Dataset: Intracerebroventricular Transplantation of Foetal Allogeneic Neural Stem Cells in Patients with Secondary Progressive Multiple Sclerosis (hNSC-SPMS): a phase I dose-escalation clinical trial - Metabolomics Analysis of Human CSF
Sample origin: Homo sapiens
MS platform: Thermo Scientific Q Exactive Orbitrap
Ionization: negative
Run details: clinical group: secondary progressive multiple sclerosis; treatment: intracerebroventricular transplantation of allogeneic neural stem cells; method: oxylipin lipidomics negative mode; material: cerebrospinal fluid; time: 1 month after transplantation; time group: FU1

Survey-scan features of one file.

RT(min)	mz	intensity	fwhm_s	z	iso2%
4.30	416.3748	4.9e4	2	-	-
4.30	299.2231	4.4e4	4	-	-
4.30	499.0207	2.3e4	2	-	-
4.31	282.9950	1.0e5	4	-	-
4.31	307.0473	6.5e4	2	-	-
4.31	365.0347	3.9e4	3	-	-
4.31	479.0175	3.4e4	2	-	-
4.31	433.0121	3.1e4	5	-	-
4.33	404.3380	8.7e4	2	1	-
4.33	301.0233	2.7e5	5	1	-
4.33	381.0539	9.9e4	2	1	16
4.33	427.0498	5.2e4	4	-	-
4.33	363.0769	5.2e4	2	-	-
4.33	525.0415	4.9e4	2	1	-
4.33	680.0765	4.0e4	2	-	-
4.33	458.0011	3.7e4	3	-	-
4.33	292.9951	3.7e4	4	-	-
4.33	416.0024	2.7e4	2	-	-
4.33	248.0797	2.2e4	16	-	-
4.34	317.0715	2.2e5	2	-	-
4.34	627.1648	2.2e5	2	1	33
4.34	415.3181	1.7e5	2	1	-
4.34	150.9877	1.4e5	2	-	-
4.34	387.0972	1.3e5	2	1	24
4.34	313.6583	1.3e5	3	1	-
4.34	269.0340	1.2e5	2	-	-
4.34	211.0459	8.6e4	2	-	-
4.34	403.1105	8.4e4	2	1	-
4.34	243.0356	8.2e4	2	-	-
4.34	242.0378	8.2e4	2	-	-
4.34	312.5055	7.4e4	2	-	-
4.34	312.4966	7.0e4	3	-	-
4.34	517.0462	6.8e4	3	-	-
4.34	519.1031	6.1e4	1	-	-
4.34	143.0452	5.2e4	55	-	-
4.34	558.0176	5.0e4	2	-	-
4.34	353.0490	4.6e4	2	-	-
4.34	413.0030	4.2e4	2	-	-
4.34	519.0435	3.9e4	3	1	-
4.34	415.0041	3.6e4	2	-	-
4.34	541.0367	2.9e4	2	-	-
4.34	417.1256	2.7e4	1	-	-
4.34	417.0003	2.4e4	2	-	-
4.34	295.2282	2.3e4	7	-	-
4.34	463.0593	1.4e5	2	1	21
4.34	459.0070	6.8e4	3	-	-
4.34	437.0248	3.9e4	3	-	-
4.34	527.0755	3.4e4	2	-	-
4.34	315.1961	3.1e4	2	-	-
4.35	472.3394	2.8e4	3	-	-
4.36	409.2726	1.1e5	3	1	42
4.36	291.1608	5.6e4	4	-	-
4.36	299.2588	4.5e4	4	-	-
4.36	521.0827	2.2e5	3	1	33
4.36	585.0990	1.0e5	2	1	34
4.36	575.0702	8.1e4	2	1	57
4.36	567.0888	2.6e4	3	-	-
4.37	315.0579	3.6e4	1	-	-
4.37	367.0141	3.2e4	3	-	-
4.37	456.3447	2.5e4	1	-	-
4.37	407.2570	1.4e5	2	-	-
4.37	226.9866	5.6e4	4	-	-
4.37	409.2543	4.7e4	1	-	-
4.37	785.5069	2.5e4	2	-	-
4.38	449.0614	5.5e4	4	-	-
4.39	133.9845	3.1e5	1	-	-
4.39	137.0262	2.9e5	1	-	-
4.39	233.0280	1.3e5	3	-	-
4.39	477.1288	1.2e5	4	-	-
4.39	213.0425	1.0e5	2	-	-
4.40	153.0020	3.3e5	2	-	-
4.40	168.0188	2.4e5	3	-	-
4.40	165.8147	1.9e5	3	-	-
4.40	179.0190	1.5e5	3	-	-
4.40	166.8102	1.1e5	3	-	-
4.40	132.9763	1.1e5	2	-	-
4.40	195.0144	1.0e5	4	-	-
4.40	455.0718	9.8e4	3	-	-
4.40	436.0828	7.4e4	2	-	-
4.40	233.0154	6.4e4	4	-	-
4.40	427.0675	2.6e5	3	-	-
4.40	409.0217	1.6e5	2	-	-
4.40	193.0352	1.4e5	2	-	-
4.40	282.9949	1.2e5	3	-	-
4.40	393.1044	1.0e5	3	-	-
4.40	212.0451	9.5e4	3	-	-
4.40	101.9323	8.9e4	3	-	-
4.40	159.0654	6.6e4	3	-	-
4.40	242.0555	6.1e4	3	-	-
4.41	357.0137	3.5e5	4	1	21
4.41	152.9671	2.1e5	2	-	-
4.41	358.9931	1.5e5	2	-	-
4.41	136.9720	1.3e5	3	-	-
4.41	301.0055	1.3e5	2	-	-
4.41	169.0157	1.2e5	3	-	-
4.41	164.5875	1.0e5	3	-	-
4.41	166.7748	9.9e4	3	-	-
4.41	151.9873	9.7e4	3	-	-
4.41	248.9603	7.4e4	5	-	-
4.41	339.1998	6.6e4	5	-	-
4.41	632.0360	1.7e5	4	1	-
4.41	411.0189	5.3e4	4	-	-
4.42	221.1543	2.6e5	2	-	-
4.42	487.0217	1.1e5	4	-	-
4.42	532.0198	7.2e4	5	-	-
4.42	137.0709	6.0e4	5	-	-
4.42	203.0595	6.0e4	2	-	-
4.42	159.1017	5.0e4	3	-	-
4.43	327.2541	3.3e5	3	1	-
4.43	166.2626	8.1e4	2	-	-
4.43	463.2336	6.5e4	3	-	-
4.43	657.1584	6.0e4	2	-	-
4.43	446.0851	5.8e4	3	-	-
4.43	349.2361	5.2e4	2	-	-
4.43	155.0815	4.1e4	2	-	-
4.43	379.1559	2.9e5	7	1	-
4.43	250.1446	1.1e5	2	-	-
4.43	165.1000	8.1e4	2	-	-
4.43	157.0973	5.3e4	2	-	-
4.43	112.0390	4.4e4	8	-	-
4.43	171.0190	4.1e4	1	-	-
4.43	541.0360	4.1e4	2	-	-
4.44	645.0657	2.7e5	3	1	48
4.44	369.1269	7.9e4	6	-	-
4.44	729.1784	4.7e4	23	-	-
4.44	277.1843	4.3e4	1	-	-
4.44	134.0348	3.7e4	2	-	-
4.44	730.1797	3.6e4	2	-	-
4.44	635.0369	1.5e5	2	1	81
4.44	523.0614	9.2e4	2	-	-
4.44	123.0551	6.5e4	24	-	-
4.44	524.0620	5.2e4	1	-	-
4.44	145.0859	4.6e4	2	-	-
4.44	114.9327	2.6e4	1	-	-
4.45	305.1758	4.9e4	2	-	-
4.45	313.1645	2.2e5	4	-	-
4.46	465.1107	4.6e4	8	-	-
4.46	505.1242	3.9e4	4	-	-
4.46	434.1292	1.9e5	2	-	-
4.46	274.9715	1.9e5	2	-	-
4.46	287.0444	8.7e4	3	-	-
4.46	530.0040	7.0e4	3	-	-
4.46	641.1082	6.6e4	2	-	-
4.46	519.1400	5.6e4	4	-	-
4.46	323.2199	5.2e4	3	-	-
4.46	378.0211	5.0e4	3	-	-
4.47	232.9244	3.4e5	2	-	-
4.47	347.0112	3.1e5	2	-	-
4.47	465.0923	2.8e5	3	1	-
4.47	208.9750	2.7e5	2	-	-
4.47	689.1113	2.7e5	2	1	38
4.47	226.9863	2.6e5	3	-	-
4.47	761.1509	2.5e5	2	1	36
4.47	539.0936	2.5e5	2	1	36
4.47	301.0057	2.5e5	3	-	-
4.47	305.9638	2.0e5	2	-	-
4.47	306.9612	1.6e5	2	-	-
4.47	361.0811	1.5e5	3	-	-
4.47	527.0199	1.4e5	2	1	-
4.47	180.9723	1.4e5	4	-	-
4.47	363.0423	1.2e5	3	-	-
4.47	389.2890	1.2e5	2	-	-
4.47	634.0152	1.2e5	3	-	-
4.47	491.0898	1.2e5	3	-	-
4.47	473.0294	9.1e4	3	-	-
4.47	489.1097	9.1e4	2	-	-
4.47	487.0538	8.9e4	3	-	-
4.47	266.9628	8.7e4	2	-	-
4.47	467.0546	8.1e4	1	-	-
4.47	483.0596	7.5e4	4	-	-
4.47	128.9583	7.2e4	3	-	-
4.47	469.0436	7.2e4	3	-	-
4.47	443.0122	7.1e4	4	-	-
4.47	507.1036	7.1e4	3	-	-
4.47	244.9971	6.9e4	3	-	-
4.47	534.9655	5.8e4	3	-	-
4.47	160.8918	5.1e4	21	-	-
4.47	183.0108	4.3e4	5	-	-
4.47	144.0655	3.2e4	18	-	-
4.48	452.0722	3.2e5	3	1	18
4.48	701.2526	3.0e5	3	1	34
4.48	477.0930	2.7e5	3	1	-
4.48	350.9704	2.5e5	2	-	-
4.48	503.0690	2.4e5	3	1	-
4.48	465.0552	2.2e5	2	-	-
4.48	717.1051	1.7e5	2	1	40
4.48	433.0127	1.7e5	3	-	-
4.48	507.1390	1.5e5	4	1	-
4.48	417.0707	1.5e5	2	-	-
4.48	501.0512	1.4e5	4	-	-
4.48	583.4328	1.2e5	4	-	-
4.48	302.9851	1.1e5	2	-	-
4.48	488.1079	1.1e5	4	-	-
4.48	525.0402	1.0e5	3	-	-
4.48	503.0485	9.7e4	3	-	-
4.48	667.0480	9.3e4	3	-	-
4.48	505.0514	8.0e4	8	-	-
4.48	526.0406	7.9e4	2	-	-
4.48	348.0102	7.9e4	2	-	-
4.48	474.0937	7.7e4	3	-	-
4.48	421.0306	7.0e4	4	-	-
4.48	388.8661	6.9e4	3	-	-
4.48	233.9238	6.9e4	2	-	-
4.48	302.0227	6.1e4	3	-	-
4.48	491.1071	6.0e4	2	-	-
4.48	102.7794	5.7e4	2	-	-
4.48	611.1336	5.3e4	2	-	-
4.48	583.1385	5.2e4	8	-	-
4.48	159.9780	3.9e4	22	-	-
4.48	253.2173	2.9e4	7	-	-
4.48	421.2273	2.1e5	3	-	-
4.48	457.0513	1.7e5	3	1	-
4.48	485.2782	1.1e5	2	-	-
4.48	171.0265	9.6e4	6	-	-
4.48	102.9554	8.4e4	5	-	-
4.48	257.1758	8.1e4	7	-	-
4.48	569.0670	6.9e4	3	-	-
4.48	215.0045	4.0e4	3	-	-
4.48	154.9463	3.3e4	5	-	-
4.49	441.2514	1.5e5	2	-	-
4.49	431.1237	4.5e4	2	-	-
4.49	380.1587	5.0e4	3	-	-
4.49	434.0116	4.1e4	2	-	-
4.49	511.0801	4.1e4	2	-	-
4.50	523.0616	2.0e5	2	1	-
4.50	168.0363	7.9e4	3	-	-
4.50	489.0015	4.7e4	3	-	-
4.50	215.0093	3.8e4	19	-	-
4.50	237.0438	2.5e4	2	-	-
4.50	250.1446	2.5e4	2	-	-
4.50	243.1600	2.3e4	17	-	-
4.50	227.2013	2.2e4	19	-	-
4.50	372.0655	4.7e4	12	-	-
4.50	159.0653	3.9e4	15	-	-
4.50	613.3378	3.1e4	2	-	-
4.50	314.1679	3.1e4	4	-	-
4.50	215.1284	2.8e4	12	-	-
4.50	148.9792	2.6e4	4	-	-
4.50	169.0973	2.6e4	19	-	-
4.50	283.2280	2.1e4	5	-	-
4.51	447.0642	3.5e5	5	1	-
4.51	409.2727	9.6e4	2	-	-
4.51	451.0230	7.4e4	2	-	-
4.51	313.2384	6.4e4	3	-	-
4.51	493.0702	6.0e4	3	-	-
4.51	729.4797	5.0e4	2	-	-
4.51	452.0228	3.9e4	2	-	-
4.51	411.1577	3.7e4	18	-	-
4.51	146.9223	3.6e4	19	-	-
4.51	645.3177	3.2e4	1	-	-
4.51	411.2693	3.0e4	2	-	-
4.51	389.2535	2.9e4	2	-	-
4.51	163.0868	2.8e4	18	-	-
4.51	285.2071	2.5e4	10	-	-
4.51	409.0217	1.3e5	5	1	45
4.51	423.0445	6.0e4	2	-	-
4.51	463.0777	5.6e4	3	1	-
4.51	145.0859	4.7e4	19	-	-
4.51	313.0430	4.2e4	6	-	-
4.51	227.0041	3.7e4	3	-	-
4.51	479.0184	3.5e4	2	-	-
4.51	128.0341	3.4e4	18	-	-
4.51	291.2002	3.3e4	3	-	-
4.51	477.1289	2.6e4	18	-	-
4.51	194.0816	2.3e4	16	-	-
4.51	257.2122	2.2e4	12	-	-
4.52	201.9403	2.4e4	16	-	-
4.52	226.0286	2.3e4	3	-	-
4.52	333.1374	2.1e4	3	-	-
4.53	159.1017	2.7e4	18	-	-
4.53	124.0392	2.2e4	18	-	-
4.54	345.1322	4.9e4	3	-	-
4.54	114.9328	3.4e4	19	-	-
4.54	289.9370	3.4e4	18	-	-
4.54	327.0941	3.1e4	2	-	-
4.54	573.0905	2.5e4	1	-	-
4.54	164.8207	4.6e4	3	-	-
4.54	499.0719	3.1e4	3	1	65
4.55	341.2697	5.8e4	3	-	-
4.55	125.0344	2.7e4	19	-	-
4.55	284.9920	2.6e4	2	-	-
4.56	525.0409	4.7e4	2	-	-
4.56	156.8939	3.7e4	19	-	-
4.56	303.9889	3.7e4	18	-	-
4.56	385.2600	2.6e4	2	-	-
4.56	789.4227	2.5e4	3	1	-
4.56	612.3311	2.2e4	2	-	-
4.56	463.2339	5.9e4	19	-	-
4.56	485.0202	4.2e4	2	-	-
4.56	487.0176	3.6e4	2	-	-
4.56	165.0657	2.7e4	3	-	-
4.56	229.1806	2.3e4	5	-	-
4.56	127.0865	2.3e4	18	-	-
4.56	161.8931	2.2e4	18	-	-
4.57	162.8926	5.6e4	19	-	-
4.57	249.9781	4.2e4	19	-	-
4.57	564.3309	2.8e4	2	-	-
4.58	407.2571	1.8e5	2	1	36
4.58	179.0557	3.3e4	3	-	-
4.58	405.0351	3.2e4	3	-	-
4.58	373.1632	2.6e4	5	-	-
4.58	409.2727	1.1e5	3	-	-
4.58	226.0065	3.7e4	4	-	-
4.58	411.2696	3.4e4	2	-	-
4.58	463.0600	2.4e4	4	-	-
4.58	132.0555	2.2e4	17	-	-
4.59	523.0622	7.3e4	4	-	-
4.60	503.2862	3.9e4	2	-	-
4.60	305.1759	2.0e5	8	1	-
4.60	223.3757	3.6e4	5	-	-
4.60	222.6791	2.7e4	4	-	-
4.60	127.0366	2.3e4	18	-	-
4.61	307.0473	4.3e4	4	-	-
4.61	159.8929	4.2e4	20	-	-
4.61	233.0281	3.4e4	3	-	-
4.61	216.1237	3.4e4	18	-	-
4.61	337.1847	3.1e4	9	-	-
4.61	291.0162	2.6e4	6	-	-
4.61	295.2281	2.4e4	5	-	-
4.61	425.0712	8.4e4	3	1	-
4.61	588.3310	7.9e4	2	1	-
4.61	424.0745	4.9e4	3	-	-
4.61	301.0408	4.8e4	2	-	-
4.61	583.4332	3.6e4	3	-	-
4.61	199.1697	2.4e4	4	-	-
4.61	564.3574	2.3e4	3	-	-
4.62	323.1900	1.6e5	3	1	-
4.62	243.1964	1.2e5	3	1	-
4.62	300.0430	1.2e5	3	-	-
4.62	316.0569	7.8e4	3	-	-
4.62	433.0120	7.7e4	7	1	-
4.62	317.0542	5.2e4	3	-	-
4.62	524.2782	3.3e4	2	-	-
4.62	365.0347	3.0e4	2	-	-
4.62	242.9433	2.8e4	18	-	-
4.62	192.9282	2.6e4	18	-	-
4.63	479.0176	5.4e4	3	1	-
4.63	240.0636	5.1e4	9	-	-
4.63	335.1902	2.5e4	2	-	-
4.63	662.0559	4.8e4	3	1	-
4.63	683.0927	3.1e4	2	-	-
4.63	159.0085	2.6e4	2	-	-
4.63	373.0639	2.3e4	10	-	-
4.63	735.0353	2.3e4	2	-	-
4.63	270.2155	2.1e4	13	-	-
4.64	645.0660	3.0e5	2	1	36
4.64	418.9585	1.5e5	2	1	22
4.64	667.0483	1.4e5	2	1	45
4.64	689.0926	9.6e4	2	1	43
4.64	759.0435	7.8e4	3	1	47
4.64	576.9974	6.2e4	3	1	33
4.64	713.0529	4.4e4	3	1	-
4.64	581.0495	4.1e4	2	1	38
4.64	569.0678	2.3e4	4	-	-
4.64	535.3124	2.1e4	2	-	-
4.64	571.1118	2.1e4	17	-	-
4.65	205.1593	7.7e4	2	-	-
4.66	283.2644	6.4e4	19	-	-
4.66	564.3309	1.2e5	2	1	-
4.66	499.0721	5.2e4	4	-	-
4.66	449.0976	3.8e4	2	-	-
4.66	283.9942	3.8e4	5	-	-
4.66	501.0695	3.2e4	4	-	-
4.66	385.1397	2.2e4	7	-	-
4.67	393.1720	2.9e5	7	1	4
4.67	241.0388	2.7e5	2	-	-
4.67	573.0909	2.3e5	2	1	69
4.67	282.9951	1.8e5	5	-	-
4.67	317.0370	6.5e4	3	-	-
4.67	383.1430	6.3e4	6	-	-
4.67	537.1143	6.3e4	3	1	36
4.67	403.0922	6.2e4	2	-	-
4.67	627.1462	5.2e4	2	1	-
4.67	461.1588	4.7e4	7	-	-
4.67	379.1890	4.5e4	2	-	-
4.67	577.0865	3.4e4	2	-	-
4.67	242.0377	3.2e4	2	-	-
4.67	183.0111	2.9e4	8	-	-
4.67	243.0356	2.8e4	3	-	-
4.67	525.0595	2.3e4	4	-	-
4.67	165.0659	2.2e4	2	-	-
4.67	149.0957	2.2e4	3	-	-
4.68	399.2752	4.2e4	2	-	-
4.68	438.0789	3.7e4	2	-	-
4.68	361.1668	6.5e4	3	1	-
4.68	527.0207	6.4e4	3	1	30
4.68	507.0494	2.6e4	7	-	-
4.68	500.2788	2.6e4	2	-	-
4.68	164.8947	2.3e4	17	-	-
4.69	115.9194	1.9e5	18	-	-
4.69	116.9196	3.0e4	17	-	-
4.70	495.0492	2.9e5	2	1	23
4.70	299.2592	2.0e5	3	1	-
4.70	449.0435	9.2e4	3	1	21
4.70	367.2161	6.6e4	2	1	-
4.70	485.0203	6.3e4	2	1	59
4.70	367.2450	2.7e4	13	-	-
4.70	259.1190	4.9e4	2	-	-
4.70	653.3020	4.2e4	3	1	-
4.70	125.0708	3.5e4	19	-	-
